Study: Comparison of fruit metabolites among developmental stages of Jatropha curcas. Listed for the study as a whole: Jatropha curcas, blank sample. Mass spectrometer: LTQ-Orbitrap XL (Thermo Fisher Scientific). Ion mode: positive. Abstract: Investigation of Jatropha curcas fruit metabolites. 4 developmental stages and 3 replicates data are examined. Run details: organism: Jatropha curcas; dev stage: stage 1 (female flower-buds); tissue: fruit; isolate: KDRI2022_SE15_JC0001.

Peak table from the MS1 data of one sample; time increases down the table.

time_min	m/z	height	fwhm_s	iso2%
44.93	463.303	1.4e5	17	-
44.93	423.310	1.2e5	17	-
44.93	228.196	1.1e5	103	-
44.96	393.261	1.1e5	13	-
44.99	400.378	7.2e4	18	-
45.02	277.216	5.6e5	13	-
45.02	336.253	1.5e5	11	-
45.05	312.253	5.8e4	13	-
45.20	538.374	8.0e4	16	-
45.23	832.625	5.2e5	30	14
45.23	333.183	2.1e5	14	7
45.23	611.428	1.2e5	9	-
45.26	542.322	5.0e5	29	8
45.26	558.295	1.1e5	27	9
45.26	359.371	6.5e4	77	-
45.29	1128.614	7.9e4	27	28
45.29	365.268	6.3e4	14	-
45.32	543.324	7.7e4	28	-
45.38	349.235	2.7e5	11	-
45.41	778.536	1.7e5	224	11
45.41	824.556	6.4e4	162	-
45.44	808.583	2.2e5	231	-
45.56	543.330	1.9e5	11	-
45.56	538.374	1.1e5	11	-
45.56	555.329	6.3e4	11	-
45.65	317.209	4.7e5	13	-
45.65	333.183	6.8e4	13	-
45.71	813.476	8.1e4	19	-
45.81	706.538	1.3e5	301	-
45.81	312.362	1.3e5	53	-
45.84	415.449	5.9e4	9	-
45.96	277.216	1.5e5	11	-
45.96	747.429	1.1e5	13	12
45.96	742.474	1.0e5	13	-
45.96	316.285	8.4e4	17	-
46.15	235.185	7.7e4	29	-
46.15	235.175	6.6e4	20	-
46.21	375.250	2.1e5	11	-
46.21	353.269	1.9e5	11	-
46.24	383.259	7.7e4	46	-
